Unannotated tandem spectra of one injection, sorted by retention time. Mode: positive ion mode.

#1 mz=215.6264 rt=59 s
[
84.0433,105
84.0814,1000
85.0859,102
110.0721,50
115.0564,111
115.0848,89
117.0578,61
118.0689,197
120.0579,39
120.0791,137
120.1093,39
125.0482,42
129.1047,64
130.0645,657
141.0808,44
143.0738,42
144.0295,48
144.0768,47
146.0583,82
148.1076,39
159.0916,176
163.0170,42
167.9992,42
169.1283,44
170.0614,214
173.0851,95
174.0950,42
178.0965,44
181.1358,58
184.1092,251
187.0926,58
188.0703,439
189.0728,48
207.1170,60
209.1312,206
214.1230,96
]

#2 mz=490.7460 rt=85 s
[
84.0808,39
110.0712,116
116.0710,140
120.0809,36
129.1018,81
176.1187,45
182.0457,41
217.1322,32
229.1543,206
244.1299,44
245.1297,63
263.0709,50
303.1570,30
341.1861,39
360.6875,1000
361.1896,413
361.6895,98
488.2503,53
]

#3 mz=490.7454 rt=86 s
[
110.0709,90
116.0709,132
120.0813,35
129.1022,58
182.0456,32
217.1342,56
229.1553,144
244.1304,59
245.1292,61
263.0705,40
341.1825,59
360.6878,1000
361.1897,374
361.6935,77
488.2504,34
]

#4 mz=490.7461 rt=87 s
[
84.0808,33
110.0708,105
116.0703,123
120.0806,35
129.1017,74
176.1191,36
182.0465,34
217.1326,51
229.1546,114
244.1298,72
245.1294,85
261.1229,32
263.0682,30
341.1830,71
360.6883,1000
361.1897,358
361.6898,135
488.2547,64
]

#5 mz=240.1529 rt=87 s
[
82.0512,55
83.0577,115
84.0417,53
86.0189,51
86.0965,1000
87.0961,58
93.0452,46
95.0564,46
96.0686,102
98.0623,53
110.0700,883
116.0682,102
129.1008,64
134.0947,60
145.0535,53
156.0770,865
157.0782,199
159.0465,64
164.0716,46
166.0575,137
166.9716,53
173.0491,69
175.1165,53
178.1406,58
181.0952,51
192.1320,84
197.1193,58
199.1808,113
206.1130,49
211.1254,46
234.1179,55
235.0729,49
235.0900,58
235.1228,265
236.1192,84
]

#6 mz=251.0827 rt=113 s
[
84.0780,167
86.0989,107
91.0536,84
92.0571,94
102.0578,61
105.0512,74
105.0707,119
109.0697,66
110.0620,53
116.0686,56
124.0856,81
129.1038,112
130.0513,124
139.0796,38
150.0548,66
151.0835,79
158.0987,58
167.0808,69
177.0247,51
179.0806,61
181.1194,76
199.1937,51
201.1018,51
206.1110,129
206.1651,56
213.0727,56
224.1984,48
227.0912,28
233.1156,58
245.1696,66
248.1372,63
251.0851,1000
]

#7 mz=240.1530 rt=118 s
[
82.0433,45
84.0457,327
86.0967,1000
87.0974,37
109.0633,54
110.0713,626
116.0728,158
121.0430,50
129.0628,49
130.0893,30
138.0649,50
141.0703,49
145.0574,30
156.0739,57
166.0637,286
178.1350,154
197.1286,251
198.1295,67
220.0878,30
225.1240,226
229.1532,55
234.1184,106
235.1216,96
240.1499,44
]

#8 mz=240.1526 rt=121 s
[
82.0532,34
83.0620,41
84.0432,305
84.0839,40
86.0962,1000
87.0935,40
95.0579,61
110.0710,531
111.0608,47
113.0625,31
116.0731,77
124.0822,37
133.0768,44
141.1026,34
156.0718,31
166.0598,328
169.1315,31
174.0929,41
177.0683,77
177.0849,57
178.1321,114
183.0576,36
188.0073,36
195.1534,34
197.1276,325
200.1835,37
202.1096,47
213.0530,34
223.1574,205
223.8020,33
224.0677,37
225.1227,414
234.1244,158
235.1212,73
236.1267,37
240.1494,107
]

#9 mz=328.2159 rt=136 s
[
169.1298,92
197.1243,133
229.1498,1000
230.1526,101
328.2159,212
]

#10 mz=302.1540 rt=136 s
[
84.0422,452
84.0793,218
86.0947,308
87.0983,44
98.0556,40
101.0691,42
101.1048,60
102.0495,60
110.0685,72
115.0850,80
116.0682,192
120.0784,127
128.0677,51
129.0989,193
130.0469,617
131.0490,69
136.0727,589
137.0738,61
147.0720,150
156.1344,84
166.0926,40
169.1299,322
170.1347,52
197.1243,1000
198.1303,124
215.1227,119
227.0989,349
228.1006,42
233.1241,332
244.1238,632
244.1599,99
245.1248,102
261.1158,257
262.1176,42
279.1511,46
287.1666,48
]

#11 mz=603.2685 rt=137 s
[
84.0367,40
84.0749,36
86.0897,64
98.0527,35
101.0657,23
110.0615,46
116.0629,24
120.0717,39
126.0490,23
129.0933,75
130.0398,93
132.0928,44
136.0660,78
137.0669,29
147.0649,191
169.1219,114
197.1144,87
198.1129,41
201.1087,24
215.1230,41
217.1036,66
226.1012,29
227.0816,27
229.0996,27
233.1112,74
244.1113,700
245.1090,65
261.1009,32
314.1493,38
332.1211,39
360.1676,43
407.1630,123
504.2043,84
601.2332,30
601.2744,26
603.2682,1000
]

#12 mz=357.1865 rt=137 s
[
84.0375,429
84.0738,454
86.0900,1000
87.0916,70
102.0477,121
110.0634,265
115.0768,118
116.0625,79
120.0723,208
129.0931,475
130.0403,108
132.0919,91
136.0702,69
148.0494,355
156.1248,125
183.1379,63
189.1100,62
197.1157,82
199.0547,57
201.1077,65
211.1300,82
213.1341,88
223.1368,88
226.1019,359
227.1303,118
228.1555,62
229.1036,80
243.1168,88
244.1443,182
245.1099,62
247.0887,155
253.1105,111
261.1155,58
322.1522,75
339.1810,150
342.2247,90
]

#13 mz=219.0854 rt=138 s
[
75.0473,29
86.0848,151
91.0419,41
103.0405,48
110.0546,71
120.0656,919
121.0701,44
128.0415,93
143.1004,50
146.0788,148
160.0523,56
170.0414,70
174.0685,115
191.0934,230
219.0851,1000
]

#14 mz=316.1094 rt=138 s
[
84.0289,43
86.0805,57
104.0338,183
112.0670,120
115.0662,39
120.0596,38
129.0797,51
141.0776,35
157.0795,43
183.0917,118
183.1159,57
185.0592,32
188.0608,269
195.0430,53
200.1159,156
202.0553,62
213.0490,85
227.0744,65
229.1145,410
230.1162,51
255.0623,67
272.0869,1000
273.0896,110
292.1129,64
]

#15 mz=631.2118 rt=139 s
[
84.0657,37
112.0667,24
120.0595,63
129.0793,192
130.0265,75
147.0502,168
183.0916,53
213.0491,24
215.1013,28
222.0847,39
227.0680,74
229.1136,55
240.0918,75
244.0858,685
245.0880,95
255.0636,44
258.1147,21
272.0872,48
304.1118,25
309.1371,26
369.1276,58
385.1780,31
387.1330,43
391.1288,82
484.1689,30
631.2127,1000
]

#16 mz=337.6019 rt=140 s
[
84.0248,94
130.0197,157
136.0445,134
143.0849,699
144.0874,46
147.0428,218
171.0745,175
227.0502,127
233.0758,236
244.0734,1000
245.0765,102
261.0641,154
268.1056,51
]

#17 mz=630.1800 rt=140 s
[
84.0611,27
120.0530,62
129.0725,154
130.0197,56
147.0427,141
215.0901,39
217.0718,17
222.0732,28
227.0529,43
240.0798,55
244.0734,539
245.0755,68
304.0956,20
309.1212,23
359.1260,19
369.1079,46
385.1553,38
387.1135,38
391.1082,58
411.1668,17
484.1426,23
627.2255,43
630.1805,1000
]

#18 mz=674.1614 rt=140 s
[
130.0133,66
136.0377,52
143.0776,57
147.0349,204
171.0648,44
227.0396,57
233.0631,165
244.0609,1000
245.0635,131
261.0509,75
268.0903,50
431.1081,45
504.1032,709
505.1070,190
674.1603,195
]

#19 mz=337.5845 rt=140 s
[
84.0204,124
84.0575,42
86.0721,84
101.0425,60
102.0268,34
110.0403,55
115.0538,37
120.0470,125
129.0645,70
130.0131,162
136.0383,115
137.0416,30
143.0779,960
144.0803,78
147.0358,208
166.0444,49
171.0647,187
226.0566,32
227.0391,141
229.0896,49
233.0638,238
244.0613,1000
245.0628,146
261.0499,125
268.0932,66
272.0621,47
]

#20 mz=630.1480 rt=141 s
[
84.0563,34
86.0724,21
120.0470,68
129.0656,172
130.0138,64
147.0350,165
215.0783,25
217.0631,18
222.0623,30
227.0397,35
240.0673,52
241.0669,21
244.0606,582
245.0628,82
258.0873,18
304.0794,28
309.1050,29
329.0874,18
369.0906,50
385.1367,23
387.0948,35
391.0865,62
484.1212,21
529.1491,19
627.1940,54
628.1987,32
630.1468,1000
]

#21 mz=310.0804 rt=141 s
[
84.0568,162
104.0233,762
105.0257,38
106.0179,36
120.0468,178
129.0656,109
130.0504,98
147.0715,164
199.0592,33
217.0729,165
226.0915,87
244.0973,1000
245.0628,111
245.0808,105
245.0925,101
286.0861,82
]

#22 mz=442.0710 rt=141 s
[
84.0155,520
84.0525,219
86.0676,490
101.0372,116
102.0207,330
110.0340,983
111.0368,87
116.0319,1000
117.0334,83
120.0403,182
129.0591,407
139.0781,82
140.0252,138
155.0337,73
168.0106,96
176.0593,94
181.0004,135
185.0315,118
195.0488,108
199.0046,133
203.0351,570
215.0667,76
217.0098,145
226.0442,93
226.9895,86
231.0212,173
235.0385,136
244.0495,106
244.9961,241
253.0435,123
298.0582,72
310.0628,74
312.0512,169
346.0113,76
372.0667,98
377.0658,71
]

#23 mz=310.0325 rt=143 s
[
83.0244,31
84.0433,257
86.0580,85
98.0175,30
101.0642,63
104.0075,800
106.0018,31
110.0222,55
112.0623,36
116.0181,72
120.0281,218
129.0456,106
130.0284,186
147.0479,194
155.0522,47
199.0280,40
201.0341,63
217.0397,205
218.0434,33
226.0591,70
228.9996,41
244.0594,1000
245.0207,136
245.0595,124
251.0087,61
278.9964,38
286.0414,118
]

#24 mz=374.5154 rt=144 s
[
84.0051,77
84.0416,68
102.0074,80
104.0044,93
120.0248,73
122.0030,37
129.0419,72
130.0258,63
147.0446,124
167.0042,633
168.0065,59
185.0065,315
214.9852,114
217.0336,172
226.0507,83
232.9879,407
233.9903,46
242.9678,49
244.0529,1000
245.0358,149
260.9699,36
339.9749,43
]

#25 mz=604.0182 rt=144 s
[
84.0058,21
86.0552,18
102.0077,26
110.0207,17
116.0167,93
129.0430,21
136.0127,235
137.0139,21
169.0553,215
170.0588,22
181.0126,20
197.0374,137
201.0296,28
208.9963,19
217.0315,20
226.9982,164
227.9998,17
229.0117,51
233.0209,121
234.0237,20
244.0166,31
244.0529,27
245.0023,41
247.0132,19
261.0031,156
262.0059,27
314.0388,20
326.0211,66
360.0254,108
361.0271,20
441.0296,86
455.0011,19
461.0248,38
489.0080,368
490.0098,105
604.0179,1000
]

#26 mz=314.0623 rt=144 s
[
84.0416,38
86.0563,388
98.0498,86
112.0603,226
116.0152,33
120.0239,43
132.0404,43
141.0716,53
155.0092,37
155.0462,263
157.0608,329
158.0673,31
169.0552,130
185.0419,130
197.0375,312
201.0309,1000
202.0336,96
283.9920,31
314.0629,192
]

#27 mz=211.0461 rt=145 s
[
86.0563,127
98.0139,51
114.0380,25
127.0294,9
138.0628,48
152.9935,13
154.0019,90
155.0036,10
155.0816,32
167.0774,7
183.0647,104
184.0670,13
194.0245,9
211.0462,1000
]

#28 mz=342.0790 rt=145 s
[
86.0559,94
183.0638,76
211.0459,102
229.0478,1000
230.0504,105
342.0787,203
]

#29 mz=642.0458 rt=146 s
[
86.0554,36
115.0327,98
136.0119,32
143.0508,36
198.0316,96
212.0036,37
226.0129,271
229.0113,38
230.0067,34
240.9698,31
244.0146,34
244.9992,76
257.9881,32
354.9964,111
357.0101,56
396.0389,47
454.9994,42
472.0201,1000
473.0216,237
525.0220,119
640.0659,77
642.0460,160
]

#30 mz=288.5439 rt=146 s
[
86.0558,273
95.0156,35
110.0194,1000
111.0215,56
116.0159,804
117.0183,42
138.0016,39
161.0330,47
178.0504,221
183.0640,31
206.0319,31
223.0509,428
224.0531,49
251.0329,487
252.0347,65
]

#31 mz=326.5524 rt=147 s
[
84.0049,68
86.0557,357
129.9889,147
147.0074,242
169.0543,247
185.0782,443
186.0800,48
191.0571,40
197.0363,155
211.0447,32
213.0603,182
226.9962,158
244.0151,1000
245.0169,104
310.0670,149
]

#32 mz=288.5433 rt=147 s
[
86.0556,239
110.0191,1000
111.0214,53
116.0156,738
117.0182,44
138.0007,43
161.0334,37
178.0499,249
183.0626,30
206.0312,34
223.0505,394
224.0527,52
251.0322,453
252.0339,68
]

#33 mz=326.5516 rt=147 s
[
84.0048,61
86.0558,330
129.9885,147
147.0071,222
169.0542,215
185.0777,415
186.0809,44
191.0565,40
197.0361,170
211.0461,34
213.0597,188
226.9958,153
244.0143,1000
245.0169,109
310.0666,142
]

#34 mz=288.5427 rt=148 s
[
83.0210,36
86.0554,279
110.0190,1000
111.0214,51
116.0155,840
117.0174,48
138.0005,40
161.0330,48
178.0495,215
183.0633,37
223.0501,455
224.0524,52
251.0319,583
252.0341,78
]

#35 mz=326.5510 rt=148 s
[
84.0044,59
86.0556,344
101.0221,30
128.0460,122
129.9888,148
147.0066,245
169.0534,227
185.0775,459
186.0795,35
191.0558,63
197.0349,167
211.0452,42
213.0230,35
213.0586,219
226.9946,137
244.0139,1000
245.0170,94
310.0659,131
311.0693,34
]

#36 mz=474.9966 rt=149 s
[
86.0555,41
170.9955,100
218.9757,138
229.0461,1000
230.0482,118
246.9578,39
]

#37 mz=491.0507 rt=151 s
[
120.0228,82
136.0102,296
199.0124,40
217.0303,40
226.9945,31
229.0451,1000
230.0481,107
235.0317,104
245.0114,64
263.0130,62
344.0172,112
373.9915,35
]

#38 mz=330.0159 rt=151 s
[
84.0041,204
84.0393,53
86.0551,106
102.0068,122
115.0305,30
116.0144,85
120.0231,326
121.0270,46
128.0449,62
129.9872,114
141.0331,121
143.0499,220
146.0242,31
147.9891,168
169.0174,152
169.0509,46
171.0318,201
172.0339,32
174.0467,57
185.0796,32
194.0309,144
197.0354,57
213.0571,55
217.0298,587
218.0329,62
226.9951,100
229.0447,80
240.0564,32
244.9978,1000
246.0010,106
268.0370,427
269.0445,71
273.0286,36
316.0133,87
317.0191,38
]

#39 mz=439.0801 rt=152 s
[
86.0546,139
98.0122,74
125.9931,74
183.0610,292
184.0644,34
211.0427,537
212.0455,46
229.0444,554
230.0473,52
326.0504,1000
327.0529,122
439.0795,253
]

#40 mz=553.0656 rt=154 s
[
86.0542,46
141.0340,30
155.0425,49
200.0424,134
228.0239,71
229.0436,308
230.0460,37
325.0294,46
326.0493,1000
327.0517,179
]

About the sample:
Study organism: Homo sapiens
Instrument: maXis
Method: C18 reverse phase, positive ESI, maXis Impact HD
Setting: anaerobic
Strain: Bifidobacterium breve EX336960VC18
Extract: SPE, 100% methanol elution
Medium: tryptic soy broth
Material: culture supernatant
Data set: HMP cultures full set
